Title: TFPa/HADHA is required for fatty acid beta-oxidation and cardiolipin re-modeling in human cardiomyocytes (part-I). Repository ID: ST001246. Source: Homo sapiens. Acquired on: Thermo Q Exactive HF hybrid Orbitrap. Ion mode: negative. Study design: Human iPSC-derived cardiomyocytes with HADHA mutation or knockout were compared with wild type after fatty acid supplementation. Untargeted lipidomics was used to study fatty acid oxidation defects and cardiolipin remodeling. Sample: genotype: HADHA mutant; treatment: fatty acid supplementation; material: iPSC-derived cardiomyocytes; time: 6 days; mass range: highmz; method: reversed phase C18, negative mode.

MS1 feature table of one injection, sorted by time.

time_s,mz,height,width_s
317,1678.205,2.7e4,2
317,1498.778,2.6e4,2
317,1209.740,2.3e4,2
317,1596.024,2.2e4,2
317,1641.120,2.0e4,2
317,1683.166,2.0e4,2
317,1601.104,1.8e4,2
317,1556.109,1.7e4,3
317,1242.806,1.6e4,2
317,1510.163,1.0e5,1
317,1498.290,8.6e4,2
317,1505.146,7.8e4,2
317,1614.099,7.6e4,3
317,1247.851,6.7e4,6
317,1499.248,5.9e4,3
317,1612.082,5.3e4,2
317,1552.103,4.9e4,3
317,1650.165,4.7e4,3
317,1363.931,4.1e4,3
317,1272.872,4.0e4,3
317,1319.884,3.3e4,5
317,1379.990,2.9e4,1
317,1386.956,2.1e4,2
318,1499.354,2.3e4,2
318,1362.935,6.6e4,5
318,1543.111,4.2e4,1
318,1553.099,2.7e4,2
318,1618.133,2.7e4,3
318,1275.875,1.9e4,3
318,1300.058,1.6e4,4
318,1546.085,3.0e4,4
318,1613.093,2.7e4,3
318,1580.160,2.1e4,2
318,1659.164,1.5e4,2
318,1506.135,2.4e4,3
318,1287.832,2.1e4,5
319,1584.136,7.8e4,5
319,1551.098,6.3e4,5
319,1567.102,5.0e4,6
319,1537.164,4.0e4,3
319,1482.312,2.7e4,3
319,1482.873,2.3e4,2
319,1406.058,1.5e4,2
319,1452.076,1.6e4,3
320,1519.124,1.9e4,2
320,1522.111,1.1e5,3
320,1407.054,2.1e4,4
320,1684.156,1.8e4,4
320,1527.370,1.7e4,2
320,1588.157,1.2e5,3
320,1608.140,1.1e5,3
320,1594.122,9.8e4,4
320,1505.097,3.1e4,2
320,1549.189,2.4e4,2
320,1547.136,1.9e4,2
320,1381.021,1.7e4,2
321,1531.116,3.7e4,1
321,1572.125,2.1e4,3
321,1599.129,2.0e4,2
321,1299.062,1.7e4,3
321,1614.171,9.4e4,2
321,1634.154,8.1e4,2
321,1620.138,7.1e4,2
321,1587.172,4.1e4,4
321,1398.028,2.4e4,2
321,1607.129,2.2e4,1
321,1899.913,2.0e4,2
321,1640.187,1.8e4,2
321,1557.128,4.6e4,7
321,1238.771,2.1e4,3
322,1631.191,6.0e4,3
322,1654.199,4.3e4,3
322,1211.751,3.7e4,2
322,1297.056,3.2e4,2
322,1664.178,1.6e4,2
322,1633.143,1.5e4,1
322,1925.926,2.9e4,2
322,1245.024,1.9e4,2
322,1271.041,1.1e5,4
322,1646.155,1.0e5,3
322,1221.026,5.1e4,2
322,1289.048,1.8e4,4
322,1556.135,8.2e4,8
322,1248.045,4.0e4,2
322,1575.212,3.1e4,3
322,1622.200,1.5e4,3
323,1504.128,1.3e5,3
323,1914.423,9.6e4,4
323,1247.042,4.8e4,3
323,1613.196,4.2e4,4
323,1736.153,3.0e4,5
323,1578.550,2.1e4,3
323,1290.051,1.9e4,2
323,1632.153,1.7e4,3
323,1548.122,1.2e5,8
323,1577.924,1.1e5,3
323,1578.857,4.1e4,3
323,1958.449,2.8e4,3
323,1470.088,2.1e4,2
323,1595.570,1.6e4,2
323,1951.942,1.5e4,2
323,1912.915,3.6e4,5
323,1263.040,2.3e4,2
324,1913.925,1.2e5,3
324,1578.481,5.1e4,3
324,1915.423,3.3e4,4
324,1957.955,2.8e4,2
324,1564.389,1.6e4,3
324,1578.787,1.9e4,3
324,1941.949,1.8e4,4
325,1263.829,1.8e4,3
325,1352.444,5.1e4,3
325,1731.728,1.8e4,2
325,1490.060,2.5e4,3
326,1351.938,3.1e4,3
326,1927.431,2.0e4,2
326,1951.939,2.6e4,3
327,1450.085,5.7e4,3
327,1589.193,3.7e4,3
327,1964.446,1.6e4,2
327,1278.035,1.1e5,2
327,1530.134,4.1e4,3
327,1328.051,3.0e4,3
327,1710.188,2.4e4,2
327,1365.450,2.2e4,2
327,1696.170,1.9e4,2
327,1377.955,1.7e4,2
328,1558.120,1.2e5,3
328,1236.025,1.1e5,3
328,1686.189,9.1e4,2
328,1672.173,7.0e4,6
328,1300.056,5.2e4,4
328,1664.184,4.4e4,3
328,1674.177,3.7e4,6
328,1546.121,3.3e4,2
328,1543.093,3.3e4,2
328,1499.071,3.1e4,3
328,1458.061,2.7e4,3
328,1977.452,2.0e4,3
328,1356.101,1.8e4,2
328,1525.132,1.7e4,2
328,1690.192,1.7e4,2
328,1260.025,4.1e4,3
328,1722.186,3.3e4,4
328,1704.217,3.2e4,3
328,1965.452,3.0e4,4
328,1380.943,2.1e4,1
328,1977.956,1.9e4,4
328,1369.856,1.8e4,4
328,1506.082,1.6e4,1
328,1667.205,7.0e4,4
328,1736.202,4.7e4,3
328,1992.472,2.3e4,2
329,1713.207,1.0e5,4
329,1382.119,4.7e4,3
329,1990.962,2.5e4,1
329,1965.956,2.2e4,4
329,1650.169,2.0e4,4
329,1595.191,1.5e4,6
329,1666.201,7.0e4,4
329,1668.214,3.9e4,4
329,1384.126,2.5e4,3
329,1966.456,2.2e4,4
329,1979.462,1.8e4,4
329,1712.204,1.2e5,4
329,1683.225,3.9e4,4
329,1991.468,2.2e4,2
329,1368.103,1.7e4,2
329,1499.154,1.6e4,2
330,1714.210,6.3e4,4
330,1684.177,2.6e4,5
330,1689.190,2.2e4,4
330,1479.982,2.1e4,11
330,1966.959,2.1e4,2
330,1662.182,1.7e4,3
330,1992.967,1.6e4,1
330,1698.187,1.1e5,5
330,1626.168,1.1e5,6
330,1659.165,2.2e4,2
330,1979.967,2.0e4,2
330,1574.135,1.1e5,6
330,1466.050,6.7e4,3
330,1673.177,6.3e4,6
330,1609.157,5.2e4,4
330,1598.141,3.8e4,7
330,1567.173,2.6e4,2
330,1648.148,2.3e4,3
330,1572.205,2.2e4,3
331,1624.156,4.1e4,5
331,1638.208,3.7e4,4
331,1451.068,3.2e4,3
331,1449.138,2.9e4,3
331,1646.149,1.8e4,3
331,1613.195,7.4e4,4
331,1570.103,5.6e4,3
331,1452.131,4.8e4,3
331,1275.829,2.2e4,4
331,1611.169,1.9e4,3
331,1330.931,1.5e4,3
331,1623.131,1.5e4,5
331,1598.166,4.2e4,2
332,1249.814,6.9e4,4
332,1612.191,6.7e4,3
332,1639.211,4.0e4,5
332,1464.125,3.8e4,3
332,1498.121,3.8e4,2
332,1596.116,2.9e4,5
332,1363.060,2.0e4,3
332,1567.114,2.0e4,2
332,1329.927,1.8e4,2
332,1471.080,2.1e4,3
332,1658.228,4.2e4,3
332,1644.211,2.5e4,4
333,1531.142,6.8e4,2
333,1563.156,5.5e4,2
333,1463.075,4.2e4,4
333,1543.090,4.1e4,3
333,1525.131,3.4e4,3
333,1490.056,2.5e4,3
333,1556.152,7.4e4,2
333,1636.140,7.4e4,4
333,1620.110,4.4e4,3
333,1540.072,2.1e4,1
333,1517.068,3.3e4,2
333,1483.063,2.1e4,4
333,1498.140,2.0e4,1
334,1634.131,1.2e5,3
334,1280.058,5.3e4,4
334,1637.145,3.7e4,7
334,1471.142,2.1e4,3
334,1284.812,2.4e4,5
334,1515.069,2.3e4,2
334,1379.930,2.3e4,3
334,1594.112,1.8e4,3
334,1531.102,7.9e4,1
334,1608.124,7.8e4,6
334,1367.842,5.9e4,4
334,1327.808,2.9e4,5
334,1282.056,2.4e4,4
334,1444.047,1.6e4,2
334,1613.177,1.6e4,1
335,1341.826,1.2e5,4
335,1413.077,7.1e4,4
335,1480.075,6.3e4,2
335,1534.317,3.9e4,3
335,1380.940,2.9e4,3
335,1632.049,2.6e4,3
335,1353.829,1.8e4,3
335,1521.097,8.4e4,6
335,1540.131,7.2e4,4
335,1211.750,5.9e4,5
335,1533.852,3.9e4,3
335,1265.853,3.2e4,3
335,1660.152,2.9e4,4
335,1290.878,2.1e4,3
335,1337.889,1.5e4,4
335,1368.843,5.7e4,4
335,1303.065,3.7e4,3
335,1356.083,2.8e4,3
335,1314.072,2.3e4,3
336,1357.085,2.0e4,3
336,1638.066,1.7e4,4
336,1441.026,2.2e4,5
336,1510.861,2.2e4,3
336,1539.101,1.1e5,3
336,1549.109,2.7e4,2
336,1595.216,2.5e4,2
336,1511.317,1.7e4,3
337,1559.078,1.2e5,5
337,1582.079,9.8e4,3
337,1566.109,4.8e4,4
337,1389.076,3.2e4,5
337,1607.104,2.9e4,4
337,1614.068,1.9e4,3
337,1571.207,1.8e4,2
337,1613.149,1.8e4,2
338,1623.137,1.7e4,3
338,1600.049,1.6e4,2
338,1491.119,2.8e4,2
338,1483.052,2.3e4,2
338,1617.053,1.8e4,2
338,1547.106,1.8e4,3
338,1572.218,1.7e4,2
338,1567.105,3.8e4,5
338,1621.141,2.7e4,3
338,1606.095,2.4e4,4
338,1434.091,1.9e4,2
338,1662.157,1.6e4,5
338,1543.094,7.3e4,6
338,1596.121,3.0e4,3
338,1640.225,1.7e4,2
338,1642.209,1.5e4,2
338,1627.193,1.5e4,2
338,1571.103,2.8e4,1
339,1498.123,3.9e4,2
339,1575.174,3.1e4,3
339,1540.068,9.3e4,3
339,1568.124,7.9e4,6
339,1566.085,3.2e4,2
339,1379.842,2.7e4,3
339,1613.184,2.2e4,5
339,1592.127,5.2e4,4
339,1369.809,2.0e4,2
339,1600.186,1.9e4,2
339,1442.067,2.4e4,3
340,1491.053,5.9e4,4
340,1514.135,3.5e4,2
340,1548.077,2.9e4,3
340,1598.069,1.6e4,3
340,1393.857,7.0e4,4
340,1576.126,6.7e4,3
340,1443.081,2.6e4,4
340,1532.155,2.1e4,2
341,1515.069,2.4e4,4
341,1490.049,6.6e4,4
341,1508.161,2.8e4,3
341,1533.156,2.2e4,3
341,1371.065,2.0e4,4
341,1279.827,1.8e4,4
341,1311.072,1.2e5,3
341,1303.067,7.1e4,3
341,1283.075,1.6e4,3
341,1626.144,1.6e4,2
342,1307.087,2.8e4,4
342,1509.158,2.4e4,3
342,1250.867,1.6e4,4
342,1506.107,9.2e4,8
342,1304.069,6.9e4,3
342,1614.210,6.8e4,4
342,1618.133,4.3e4,6
342,1607.156,2.0e4,3
342,1586.159,5.6e4,6
342,1573.191,5.5e4,3
342,1600.197,4.1e4,2
343,1604.130,2.5e4,1
343,1556.150,9.1e4,4
343,1576.204,7.5e4,3
343,1572.180,5.8e4,4
343,1507.106,3.6e4,8
343,1664.227,3.6e4,3
343,1651.214,2.6e4,2
343,1329.083,2.0e4,2
343,1597.201,2.0e4,3
343,1206.998,1.9e4,3
343,1485.166,1.6e4,3
343,1570.138,7.1e4,10
343,1549.194,4.5e4,4
343,1630.200,3.2e4,6
343,1621.130,2.3e4,4
343,1638.176,1.5e4,3
344,1577.201,6.6e4,3
344,1654.204,2.5e4,4
344,1750.221,1.8e4,3
344,1644.149,8.2e4,5
344,1668.220,7.7e4,4
344,1640.226,6.0e4,3
344,1571.152,5.8e4,6
344,1593.188,4.1e4,4
344,1490.149,3.9e4,5
344,1631.194,3.7e4,4
344,1598.212,3.6e4,4
344,1601.165,3.6e4,3
344,1652.201,3.3e4,4
344,1626.209,3.2e4,4
344,1401.045,2.7e4,6
344,1508.106,2.6e4,4
344,1584.180,2.2e4,4
344,1650.209,2.2e4,3
344,1656.207,1.9e4,6
344,1662.184,1.9e4,2
344,1317.092,1.8e4,4
344,1525.176,5.6e4,4
344,1658.200,3.3e4,4
344,1620.111,2.3e4,1
344,1672.190,2.1e4,5
344,1608.179,1.6e4,3
344,1211.042,5.2e4,3
344,1751.221,1.6e4,3
345,1561.184,2.8e4,2
345,1653.202,2.4e4,5
345,1395.098,2.0e4,3
346,1489.137,8.5e4,9
346,1526.073,8.1e4,3
346,1685.222,6.4e4,4
346,1550.091,6.2e4,8
346,1605.166,4.3e4,4
346,1647.138,4.1e4,4
346,1397.083,3.8e4,8
346,1334.097,3.4e4,2
346,1560.184,3.1e4,3
346,1557.129,2.9e4,3
346,1559.143,2.7e4,3
346,1394.094,2.6e4,3
346,1698.228,2.4e4,4
346,1600.146,2.3e4,2
346,1363.947,2.3e4,8
346,1501.167,2.1e4,5
346,1249.864,2.1e4,8
346,1630.138,2.1e4,1
346,1360.112,1.8e4,3
